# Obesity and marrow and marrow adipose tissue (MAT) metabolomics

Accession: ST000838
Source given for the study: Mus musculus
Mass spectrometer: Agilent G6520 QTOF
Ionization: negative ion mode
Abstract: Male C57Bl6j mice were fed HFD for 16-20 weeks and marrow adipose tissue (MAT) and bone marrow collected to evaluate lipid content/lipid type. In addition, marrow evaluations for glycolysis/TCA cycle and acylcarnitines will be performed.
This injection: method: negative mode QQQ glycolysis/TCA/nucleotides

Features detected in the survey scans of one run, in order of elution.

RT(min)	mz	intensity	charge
5.00	325.185	5.7e2	-
5.00	130.089	4.1e2	-
5.00	470.254	4.1e2	-
5.02	136.891	6.3e2	-
5.02	370.868	5.4e2	-
5.04	208.071	5.5e2	-
5.05	198.954	4.3e2	-
5.07	168.992	7.0e2	-
5.09	311.169	6.5e2	-
5.09	248.042	5.2e2	-
5.10	329.095	6.6e2	-
5.10	241.217	6.5e2	-
5.10	461.265	4.0e2	-
5.12	345.091	7.1e2	-
5.14	282.251	5.0e2	-
5.15	215.089	5.5e2	-
5.17	346.878	4.7e2	-
5.19	311.907	4.9e2	-
5.22	316.063	4.1e2	-
5.24	314.908	3.9e2	-
5.25	130.993	3.9e2	-
5.27	127.077	4.8e2	-
5.27	430.975	3.9e2	-
5.32	282.250	5.3e2	-
5.34	421.223	6.7e2	-
5.34	586.343	4.1e2	-
5.35	153.868	4.6e2	-
5.37	194.906	8.8e2	-
5.37	311.905	5.0e2	-
5.39	585.349	6.0e2	-
5.43	198.957	5.0e2	-
5.45	290.906	4.2e2	-
5.47	261.057	7.7e2	-
5.47	421.218	5.0e2	-
5.47	325.185	4.8e2	-
5.47	470.254	4.7e2	-
5.47	396.867	4.2e2	-
5.48	209.937	5.2e2	-
5.50	253.218	8.9e2	-
5.50	227.202	8.8e2	-
5.50	143.072	6.6e2	-
5.50	489.281	4.2e2	-
5.53	257.929	6.5e2	-
5.53	111.006	5.8e2	-
5.53	421.227	4.7e2	-
5.53	461.272	3.9e2	-
5.55	198.954	5.6e2	-
5.55	174.956	5.1e2	-
5.57	241.219	5.4e2	-
5.57	274.050	5.0e2	-
5.57	282.251	4.2e2	-
5.58	173.957	4.3e2	-
5.62	365.889	4.3e2	-
5.63	330.920	8.3e2	-
5.63	345.087	6.0e2	-
5.63	180.990	5.7e2	-
5.63	112.051	5.4e2	-
5.67	208.071	7.3e2	-
5.67	119.028	6.2e2	-
5.68	265.147	4.7e2	-
5.68	59.014	4.5e2	-
5.68	314.908	4.4e2	-
5.72	177.040	5.7e2	-
5.72	198.957	4.7e2	-
5.72	209.933	4.5e2	-
5.73	289.907	4.3e2	-
5.75	285.100	5.9e2	-
5.75	311.168	5.1e2	-
5.75	209.935	4.2e2	-
5.75	372.135	3.8e2	-
5.78	241.215	7.2e2	-
5.78	130.992	5.6e2	-
5.80	253.217	8.6e2	-
5.80	274.054	5.0e2	-
5.80	173.959	4.7e2	-
5.85	275.111	4.3e2	-
5.87	127.040	8.5e2	-
5.87	208.074	5.6e2	-
5.88	129.055	8.9e2	-
5.90	330.979	5.2e2	-
5.93	168.990	8.9e2	-
5.93	311.171	6.2e2	-
5.93	370.870	5.5e2	-
5.93	289.911	5.1e2	-
5.95	350.860	5.2e2	-
5.98	194.907	8.8e2	-
5.98	164.837	5.0e2	-
6.00	269.249	5.9e2	-
6.00	259.921	5.7e2	-
6.00	177.041	4.0e2	-
6.03	332.919	4.0e2	-
6.06	325.186	5.8e2	-
6.08	174.954	4.8e2	-
6.08	265.146	4.4e2	-
6.10	199.805	7.9e2	-
6.11	311.907	5.2e2	-
6.11	173.958	4.7e2	-
6.13	366.886	8.9e2	-
6.13	268.901	8.7e2	-
6.13	198.954	5.9e2	-
6.13	59.014	5.4e2	-
6.13	130.087	3.8e2	-
6.13	515.278	3.7e2	-
6.16	356.992	3.8e2	-
6.18	257.928	5.5e2	-
6.18	421.224	5.0e2	-
6.18	341.034	4.1e2	-
6.20	272.885	9.0e2	-
6.20	290.905	4.3e2	-
6.21	124.006	5.1e2	-
6.23	282.252	7.0e2	-
6.23	345.090	6.1e2	-
6.25	274.051	7.5e2	-
6.30	461.272	3.9e2	-
6.31	270.898	5.2e2	-
6.31	289.907	4.5e2	-
6.33	171.140	5.4e2	-
6.33	259.924	4.8e2	-
6.33	250.038	4.3e2	-
6.35	257.931	7.5e2	-
6.35	174.957	5.0e2	-
6.35	119.028	4.9e2	-
6.36	311.907	7.1e2	-
6.36	388.133	4.7e2	-
6.36	470.256	4.4e2	-
6.38	489.273	4.3e2	-
6.38	208.072	3.9e2	-
6.40	487.283	7.6e2	-
6.40	332.916	5.6e2	-
6.40	130.088	4.2e2	-
6.41	329.094	7.7e2	-
6.41	486.250	4.9e2	-
6.41	421.227	4.2e2	-
6.43	339.035	9.1e2	-
6.43	585.342	8.1e2	-
6.45	345.092	8.7e2	-
6.45	356.997	5.5e2	-
6.45	164.835	5.5e2	-
6.45	335.903	4.6e2	-
6.46	270.898	5.4e2	-
6.46	347.087	4.6e2	-
6.48	289.910	5.7e2	-
6.48	173.959	5.0e2	-
6.48	316.063	4.8e2	-
6.50	136.892	8.0e2	-
6.50	263.057	5.5e2	-
6.50	265.147	4.5e2	-
6.50	108.900	4.3e2	-
6.50	291.088	4.2e2	-
6.50	277.144	3.8e2	-
6.51	241.217	5.7e2	-
6.51	211.932	4.2e2	-
6.51	112.052	4.1e2	-
6.53	227.201	5.7e2	-
6.53	472.240	3.9e2	-
6.53	276.933	3.8e2	-
6.55	396.866	7.1e2	-
6.55	265.149	4.0e2	-
6.56	314.908	5.6e2	-
6.58	585.350	8.5e2	-
6.58	346.879	4.1e2	-
6.60	59.014	3.8e2	-
6.61	153.869	5.8e2	-
6.61	285.101	4.3e2	-
6.63	280.983	4.3e2	-
6.63	130.087	4.0e2	-
6.65	263.053	4.5e2	-
6.66	421.225	5.9e2	-
6.66	119.033	5.5e2	-
6.66	325.180	4.8e2	-
6.68	370.874	5.3e2	-
6.69	311.169	6.8e2	-
6.69	92.928	5.6e2	-
6.71	487.282	7.6e2	-
6.71	290.907	4.9e2	-
6.71	503.268	4.3e2	-
6.73	227.202	8.0e2	-
6.73	241.217	5.5e2	-
6.74	461.269	4.4e2	-
6.74	356.994	4.1e2	-
6.74	313.908	4.0e2	-
6.76	199.804	6.7e2	-
6.78	345.094	5.9e2	-
6.79	173.956	3.9e2	-
6.81	270.900	4.7e2	-
6.83	174.956	5.2e2	-
6.84	347.087	4.4e2	-
6.84	325.185	4.3e2	-
6.86	253.220	6.6e2	-
6.86	153.869	6.3e2	-
6.89	336.903	6.8e2	-
6.89	470.261	4.1e2	-
6.91	388.131	5.7e2	-
6.91	263.058	4.3e2	-
6.91	285.100	4.0e2	-
6.93	171.137	6.2e2	-
6.94	585.351	5.8e2	-
6.96	289.913	4.7e2	-
6.98	366.889	7.6e2	-
6.99	370.872	5.0e2	-
7.01	332.916	5.0e2	-
7.01	316.062	4.3e2	-
7.04	366.885	7.6e2	-
7.08	198.954	5.8e2	-
7.08	470.252	4.5e2	-
7.09	119.034	6.5e2	-
7.09	112.051	3.8e2	-
7.11	327.017	7.9e2	-
7.11	173.958	4.8e2	-
7.11	130.088	4.4e2	-
7.13	269.252	5.8e2	-
7.13	282.253	5.6e2	-
7.13	259.925	4.6e2	-
7.18	257.928	5.0e2	-
7.18	157.124	4.2e2	-
7.18	316.066	3.8e2	-
7.19	503.274	4.4e2	-
7.21	289.909	5.8e2	-
7.21	325.187	4.3e2	-
7.23	501.264	4.0e2	-
7.26	489.274	4.1e2	-
7.28	208.073	4.6e2	-
7.28	263.057	4.4e2	-
7.29	329.097	6.2e2	-
7.29	174.839	4.5e2	-
7.31	257.931	5.1e2	-
7.31	303.233	4.9e2	-
7.32	155.865	4.3e2	-
7.34	585.345	7.7e2	-
7.36	327.018	7.7e2	-
7.36	311.171	6.7e2	-
7.36	241.219	5.7e2	-
7.36	314.907	4.3e2	-
7.37	585.340	6.5e2	-
7.37	290.907	4.6e2	-
7.39	326.025	4.6e2	-
7.41	346.878	5.3e2	-
7.42	257.928	4.7e2	-
7.44	285.098	4.0e2	-
7.46	388.133	4.4e2	-
7.47	227.202	7.9e2	-
7.47	112.052	4.5e2	-
7.49	272.886	7.4e2	-
7.51	341.035	4.3e2	-
7.51	332.918	4.1e2	-
7.52	265.147	5.9e2	-
7.52	119.030	4.9e2	-
7.52	130.086	3.9e2	-
7.54	174.838	4.5e2	-
7.54	108.903	3.9e2	-
7.56	370.867	5.5e2	-
7.57	59.014	5.3e2	-
7.57	326.020	3.9e2	-
7.59	489.278	3.9e2	-
7.59	314.906	3.8e2	-
7.61	250.036	4.1e2	-
7.64	198.955	5.1e2	-
7.67	248.043	8.7e2	-
7.69	257.930	5.2e2	-
7.69	263.061	3.8e2	-
7.71	388.131	4.3e2	-
7.76	270.901	4.6e2	-
7.81	248.042	7.5e2	-
7.81	311.906	7.4e2	-
7.81	345.093	6.8e2	-
7.81	265.146	5.3e2	-
7.81	421.225	4.3e2	-
7.86	116.072	6.1e2	-
7.86	326.023	5.2e2	-
7.86	316.061	4.9e2	-
7.86	293.891	4.3e2	-
7.87	372.137	4.9e2	-
7.87	503.276	4.5e2	-
7.89	470.251	4.4e2	-
7.89	155.865	3.8e2	-
7.92	272.883	5.2e2	-
7.92	421.229	4.3e2	-
7.94	153.868	4.9e2	-
7.94	289.907	4.4e2	-
7.95	257.934	5.2e2	-
7.95	119.028	4.8e2	-
7.99	327.018	9.1e2	-
7.99	388.135	3.8e2	-
8.00	282.253	5.1e2	-
8.00	276.052	5.1e2	-
8.00	112.049	4.5e2	-
8.04	329.092	7.5e2	-
8.04	171.139	5.7e2	-
8.04	402.995	5.1e2	-
8.07	261.060	7.2e2	-
8.07	172.837	3.8e2	-
8.09	208.072	5.0e2	-
8.10	489.284	5.3e2	-
8.10	270.898	4.9e2	-
8.10	108.903	4.5e2	-
8.15	272.887	5.7e2	-
8.17	285.101	5.1e2	-
8.19	330.921	6.4e2	-
8.19	116.071	5.0e2	-
8.19	326.019	4.6e2	-
8.24	268.799	4.1e2	-
8.27	277.142	4.5e2	-
8.27	130.087	4.4e2	-
8.30	356.994	5.1e2	-
8.32	270.900	5.6e2	-
8.32	59.014	5.2e2	-
8.34	366.888	8.8e2	-
8.34	209.934	5.5e2	-
8.34	174.953	4.0e2	-
8.35	486.255	4.5e2	-
8.35	155.865	4.4e2	-
8.37	486.245	4.2e2	-
8.40	248.044	8.0e2	-
8.40	289.910	5.6e2	-
8.40	503.267	4.3e2	-
8.42	153.868	7.1e2	-
8.42	372.134	3.8e2	-
8.47	119.031	5.8e2	-
8.47	152.882	5.6e2	-
8.47	329.098	5.1e2	-
8.49	330.922	6.7e2	-
8.49	171.137	6.3e2	-
8.49	515.274	4.3e2	-
8.50	341.033	5.5e2	-
8.50	316.059	5.1e2	-
8.54	380.975	4.8e2	-
8.55	268.801	5.4e2	-
8.55	586.344	4.4e2	-
8.57	331.108	4.4e2	-
8.58	470.254	5.1e2	-
8.60	198.954	6.7e2	-
8.60	347.085	5.7e2	-
8.62	241.217	7.1e2	-
8.62	176.047	7.1e2	-
8.62	366.886	6.8e2	-
8.62	112.051	4.4e2	-
8.63	366.890	5.5e2	-
8.63	489.275	5.4e2	-
8.65	341.030	6.3e2	-
8.65	282.251	6.1e2	-
8.65	503.274	4.2e2	-
8.67	585.338	7.4e2	-
8.67	396.865	6.6e2	-
8.68	290.904	4.0e2	-
8.72	174.955	5.9e2	-
8.73	227.200	5.8e2	-
8.75	209.933	6.7e2	-
8.75	270.897	5.9e2	-
8.75	293.178	4.6e2	-
8.75	501.262	3.9e2	-
8.78	461.267	5.1e2	-
8.80	250.976	5.6e2	-
8.80	402.996	4.7e2	-
8.80	331.101	4.3e2	-
8.80	270.796	4.2e2	-
8.82	250.983	7.2e2	-
8.82	330.923	5.6e2	-
8.82	356.994	4.5e2	-
8.83	276.050	7.9e2	-
8.83	329.093	7.7e2	-
8.83	171.139	7.7e2	-
8.83	173.957	4.7e2	-
8.85	289.912	5.2e2	-
8.88	171.136	4.9e2	-
8.90	176.045	7.5e2	-
8.90	59.014	5.8e2	-
8.90	388.131	4.5e2	-
8.93	289.909	6.1e2	-
9.00	585.350	7.4e2	-
9.00	330.917	5.9e2	-
9.00	389.114	4.2e2	-
9.00	198.954	4.0e2	-
9.02	263.056	4.0e2	-
9.03	388.137	5.4e2	-
9.03	277.142	4.6e2	-
9.03	272.884	4.5e2	-
9.05	174.837	3.7e2	-
9.07	347.089	4.8e2	-
9.08	326.020	6.2e2	-
9.08	489.280	5.4e2	-
9.08	174.953	5.0e2	-
9.10	316.061	9.1e2	-
9.10	241.214	5.1e2	-
9.12	261.059	7.4e2	-
9.12	282.249	5.1e2	-
9.13	366.892	8.9e2	-
9.13	290.906	4.9e2	-
9.13	198.954	4.7e2	-
9.15	136.892	8.8e2	-
9.17	194.906	6.7e2	-
9.17	330.080	3.8e2	-
9.18	253.217	8.5e2	-
9.18	152.883	6.5e2	-
9.18	171.134	5.9e2	-
9.18	486.248	4.5e2	-
9.20	250.981	6.0e2	-
9.20	168.988	5.6e2	-
9.20	119.030	5.0e2	-
9.20	470.258	4.9e2	-
9.20	153.866	4.4e2	-
